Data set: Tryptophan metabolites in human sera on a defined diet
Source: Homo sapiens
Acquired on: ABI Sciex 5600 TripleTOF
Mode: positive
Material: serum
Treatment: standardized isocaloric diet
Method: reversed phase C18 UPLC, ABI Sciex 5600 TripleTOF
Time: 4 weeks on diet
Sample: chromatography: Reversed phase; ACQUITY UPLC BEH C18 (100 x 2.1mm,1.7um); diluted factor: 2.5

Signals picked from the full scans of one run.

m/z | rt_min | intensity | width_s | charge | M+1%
336.288 | 13.88 | 9.6e2 | 11 | - | -
489.396 | 13.88 | 6.5e2 | 9 | - | -
289.185 | 13.88 | 5.9e2 | 9 | - | -
498.401 | 13.95 | 5.8e3 | 7 | - | -
277.246 | 13.95 | 1.1e3 | 9 | - | -
454.345 | 13.95 | 9.9e2 | 11 | - | -
295.258 | 13.95 | 9.7e2 | 14 | - | -
296.290 | 13.99 | 2.4e4 | 9 | 1 | 28
318.275 | 13.99 | 1.9e4 | 9 | 1 | 24
490.368 | 13.99 | 3.2e3 | 9 | 2 | 61
279.262 | 13.99 | 2.2e3 | 16 | 1 | 23
278.277 | 13.99 | 1.9e3 | 11 | - | -
479.376 | 13.99 | 1.7e3 | 7 | 2 | 35
487.890 | 13.99 | 1.4e3 | 11 | 2 | 61
431.364 | 14.03 | 6.2e3 | 11 | - | -
468.354 | 14.03 | 3.0e3 | 9 | 2 | 52
235.193 | 14.03 | 2.2e3 | 9 | - | -
465.874 | 14.03 | 1.4e3 | 11 | 2 | 40
457.360 | 14.03 | 1.2e3 | 12 | 2 | 40
451.282 | 14.07 | 9.7e3 | 7 | - | -
429.297 | 14.07 | 5.9e3 | 7 | 1 | 25
446.337 | 14.11 | 2.3e3 | 12 | 2 | 56
443.859 | 14.11 | 8.0e2 | 9 | - | -
435.344 | 14.11 | 8.0e2 | 12 | 2 | 46
226.239 | 14.11 | 7.8e2 | 7 | - | -
353.270 | 14.11 | 6.4e2 | 9 | - | -
496.395 | 14.15 | 1.7e5 | 9 | - | -
497.398 | 14.15 | 1.4e5 | 7 | 1 | 37
454.344 | 14.15 | 5.5e3 | 14 | - | -
478.384 | 14.15 | 2.9e3 | 12 | - | -
365.177 | 14.22 | 1.7e3 | 9 | 1 | 19
432.319 | 14.22 | 1.1e3 | 12 | - | -
474.371 | 14.22 | 7.4e2 | 21 | - | -
276.261 | 14.22 | 7.1e2 | 14 | - | -
445.364 | 14.26 | 1.5e3 | 11 | - | -
281.278 | 14.26 | 1.4e3 | 9 | 1 | 19
410.304 | 14.26 | 1.3e3 | 9 | - | -
424.322 | 14.26 | 1.1e3 | 21 | 2 | 57
391.401 | 14.26 | 9.1e2 | 18 | - | -
460.348 | 14.26 | 8.3e2 | 14 | - | -
313.268 | 14.26 | 8.1e2 | 9 | - | -
402.336 | 14.26 | 6.0e2 | 11 | - | -
465.299 | 14.30 | 9.7e3 | 7 | - | -
320.291 | 14.30 | 7.6e3 | 9 | - | -
443.314 | 14.30 | 5.0e3 | 7 | 1 | 29
298.306 | 14.30 | 4.9e3 | 11 | 1 | 20
489.395 | 14.30 | 1.9e3 | 11 | - | -
371.399 | 14.30 | 9.4e2 | 16 | - | -
401.330 | 14.30 | 8.7e2 | 11 | - | -
402.305 | 14.30 | 8.2e2 | 11 | 2 | 36
281.297 | 14.30 | 7.5e2 | 9 | - | -
350.269 | 14.30 | 7.1e2 | 14 | - | -
335.162 | 14.34 | 1.5e4 | 9 | 1 | 22
313.178 | 14.34 | 2.9e3 | 11 | - | -
205.106 | 14.34 | 2.4e3 | 9 | - | -
497.379 | 14.34 | 2.0e3 | 9 | 2 | 36
149.037 | 14.34 | 1.6e3 | 9 | - | -
91.061 | 14.34 | 8.3e2 | 9 | - | -
494.899 | 14.34 | 6.4e2 | 18 | 2 | 77
480.364 | 14.38 | 4.6e3 | 14 | - | -
219.196 | 14.38 | 9.3e2 | 9 | - | -
486.385 | 14.38 | 7.3e2 | 11 | 2 | 48
284.324 | 14.41 | 1.0e5 | 14 | 1 | 24
280.685 | 14.41 | 2.2e3 | 16 | 2 | 29
283.429 | 14.41 | 7.7e2 | 14 | - | -
438.348 | 14.45 | 1.6e3 | 7 | 1 | 36
339.338 | 14.45 | 7.4e2 | 21 | - | -
482.415 | 14.49 | 1.1e4 | 7 | 1 | 22
475.361 | 14.49 | 1.6e3 | 18 | 2 | 43
393.269 | 14.49 | 9.6e2 | 16 | - | -
447.397 | 14.49 | 7.4e2 | 44 | - | -
472.883 | 14.49 | 6.3e2 | 18 | 2 | 73
223.191 | 14.49 | 6.1e2 | 16 | - | -
301.174 | 14.53 | 3.9e3 | 9 | 1 | 25
308.329 | 14.53 | 3.7e3 | 9 | 1 | 23
348.325 | 14.53 | 2.7e3 | 9 | 1 | 30
252.259 | 14.53 | 8.1e2 | 16 | - | -
279.189 | 14.53 | 6.8e2 | 14 | 1 | 15
489.337 | 14.53 | 6.1e2 | 11 | - | -
320.290 | 14.57 | 1.0e4 | 9 | - | -
280.293 | 14.57 | 6.4e3 | 14 | 1 | 28
453.345 | 14.57 | 8.8e2 | 16 | 2 | 45
263.264 | 14.57 | 8.7e2 | 14 | 1 | 23
369.393 | 14.61 | 1.7e4 | 76 | 1 | 31
413.313 | 14.61 | 5.5e3 | 18 | 1 | 24
395.265 | 14.61 | 1.2e3 | 11 | 1 | 16
449.342 | 14.61 | 7.6e2 | 23 | 1 | 35
257.275 | 14.64 | 2.9e3 | 14 | 1 | 18
479.317 | 14.68 | 9.2e3 | 9 | 1 | 28
457.332 | 14.68 | 3.3e3 | 9 | 1 | 28
474.361 | 14.68 | 1.3e3 | 14 | - | -
425.338 | 14.68 | 8.1e2 | 18 | - | -
465.338 | 14.68 | 7.7e2 | 14 | - | -
212.185 | 14.72 | 3.3e3 | 14 | - | -
464.367 | 14.72 | 7.9e2 | 14 | - | -
194.172 | 14.72 | 7.3e2 | 7 | - | -
431.329 | 14.76 | 7.7e2 | 18 | 2 | 31
228.255 | 14.87 | 1.8e4 | 9 | - | -
324.326 | 14.87 | 3.3e3 | 9 | 1 | 22
346.310 | 14.87 | 2.5e3 | 9 | 1 | 25
214.202 | 14.91 | 4.8e3 | 16 | - | -
207.180 | 14.91 | 2.9e3 | 12 | - | -
230.198 | 14.91 | 2.5e3 | 12 | - | -
236.187 | 14.91 | 2.3e3 | 12 | - | -
252.184 | 14.91 | 1.5e3 | 12 | - | -
197.173 | 14.91 | 1.3e3 | 23 | - | -
451.217 | 14.95 | 7.3e2 | 9 | - | -
352.285 | 14.99 | 1.8e4 | 9 | 1 | 23
194.134 | 14.99 | 2.8e3 | 7 | - | -
306.274 | 14.99 | 2.4e3 | 14 | 1 | 26
165.128 | 14.99 | 2.2e3 | 7 | - | -
375.363 | 14.99 | 1.5e3 | 11 | 1 | 29
312.287 | 14.99 | 1.3e3 | 11 | - | -
200.184 | 14.99 | 1.2e3 | 9 | - | -
172.149 | 15.03 | 2.7e3 | 7 | - | -
155.121 | 15.03 | 2.2e3 | 7 | - | -
153.105 | 15.03 | 1.9e3 | 7 | - | -
324.325 | 15.03 | 1.5e3 | 9 | - | -
109.110 | 15.03 | 1.4e3 | 7 | - | -
346.310 | 15.03 | 1.2e3 | 9 | - | -
482.371 | 15.03 | 9.0e2 | 23 | 2 | 54
125.106 | 15.03 | 6.7e2 | 14 | - | -
478.384 | 15.07 | 7.9e2 | 34 | - | -
397.880 | 15.07 | 7.3e2 | 136 | - | -
422.811 | 15.07 | 7.3e2 | 41 | - | -
493.334 | 15.18 | 7.5e3 | 7 | 1 | 25
471.350 | 15.18 | 3.2e3 | 9 | - | -
488.378 | 15.18 | 8.3e2 | 11 | - | -
278.278 | 15.22 | 2.7e3 | 18 | 1 | 28
254.274 | 15.26 | 3.0e4 | 7 | 1 | 17
352.285 | 15.26 | 9.0e3 | 11 | 1 | 20
155.121 | 15.26 | 6.6e3 | 14 | - | -
194.134 | 15.26 | 4.2e3 | 14 | - | -
109.110 | 15.26 | 4.0e3 | 9 | - | -
306.273 | 15.26 | 2.3e3 | 11 | - | -
142.135 | 15.26 | 1.9e3 | 11 | - | -
171.118 | 15.26 | 1.7e3 | 14 | - | -
153.105 | 15.26 | 1.6e3 | 16 | - | -
125.106 | 15.26 | 1.4e3 | 14 | - | -
441.337 | 15.30 | 7.6e2 | 18 | - | -
310.344 | 15.33 | 1.0e5 | 16 | 1 | 29
413.313 | 15.33 | 4.2e3 | 11 | - | -
293.316 | 15.33 | 2.6e3 | 14 | 1 | 21
333.317 | 15.33 | 2.3e3 | 9 | 1 | 25
409.303 | 15.33 | 2.0e3 | 7 | - | -
332.329 | 15.33 | 1.6e3 | 9 | - | -
309.366 | 15.33 | 1.0e3 | 16 | - | -
315.208 | 15.37 | 1.5e3 | 7 | 1 | 21
491.427 | 15.37 | 1.3e3 | 9 | 1 | 34
447.399 | 15.37 | 1.1e3 | 18 | 1 | 27
473.416 | 15.37 | 7.4e2 | 11 | - | -
416.363 | 15.37 | 7.0e2 | 9 | - | -
315.290 | 15.41 | 8.3e2 | 14 | 2 | 47
324.326 | 15.41 | 6.7e2 | 9 | - | -
482.379 | 15.45 | 9.6e3 | 9 | 1 | 27
309.238 | 15.45 | 1.4e3 | 9 | 1 | 25
254.275 | 15.49 | 1.0e4 | 9 | 1 | 18
413.313 | 15.60 | 4.9e3 | 41 | - | -
421.304 | 15.60 | 2.5e3 | 9 | 1 | 24
429.368 | 15.60 | 1.8e3 | 9 | 1 | 17
473.399 | 15.60 | 1.3e3 | 9 | 1 | 19
399.319 | 15.60 | 1.2e3 | 7 | 1 | 34
265.280 | 15.68 | 2.5e4 | 16 | 1 | 20
247.268 | 15.68 | 5.1e3 | 14 | 1 | 20
199.189 | 15.68 | 1.4e3 | 14 | 1 | 21
213.206 | 15.68 | 1.3e3 | 14 | 1 | 21
185.171 | 15.68 | 1.1e3 | 16 | 1 | 13
227.224 | 15.68 | 1.1e3 | 18 | - | -
171.154 | 15.68 | 8.4e2 | 18 | - | -
157.137 | 15.68 | 7.2e2 | 16 | 1 | 13
380.252 | 15.68 | 7.0e2 | 18 | 1 | 31
241.241 | 15.68 | 6.2e2 | 14 | 1 | 24
283.293 | 15.72 | 3.4e4 | 16 | 1 | 20
242.273 | 15.72 | 5.2e3 | 7 | - | -
348.325 | 15.72 | 2.0e3 | 16 | 1 | 24
326.342 | 15.72 | 1.5e3 | 16 | - | -
451.215 | 15.72 | 8.1e2 | 11 | - | -
469.442 | 15.76 | 4.0e3 | 14 | 1 | 29
449.200 | 15.76 | 3.8e3 | 12 | 1 | 18
429.421 | 15.76 | 8.5e2 | 39 | - | -
280.293 | 15.79 | 1.0e5 | 9 | 1 | 25
263.265 | 15.79 | 1.3e4 | 9 | - | -
485.366 | 15.79 | 3.2e3 | 9 | 1 | 35
491.427 | 15.79 | 2.7e3 | 14 | 1 | 33
471.186 | 15.79 | 9.7e2 | 9 | 1 | 19
308.329 | 15.83 | 8.1e2 | 16 | - | -
466.382 | 15.95 | 1.1e3 | 9 | - | -
280.293 | 15.99 | 9.6e4 | 16 | 1 | 25
279.410 | 16.02 | 1.0e3 | 18 | - | -
263.265 | 16.06 | 1.4e4 | 16 | 1 | 23
245.252 | 16.06 | 4.2e3 | 12 | 1 | 25
302.278 | 16.06 | 4.1e3 | 14 | 1 | 21
184.187 | 16.06 | 9.7e2 | 12 | - | -
279.413 | 16.06 | 7.0e2 | 23 | - | -
198.205 | 16.06 | 6.5e2 | 14 | - | -
170.170 | 16.06 | 6.1e2 | 14 | - | -
310.344 | 16.14 | 1.5e4 | 14 | 1 | 23
268.293 | 16.18 | 1.7e3 | 11 | - | -
255.223 | 16.25 | 1.4e3 | 9 | - | -
302.278 | 16.29 | 3.0e3 | 9 | - | -
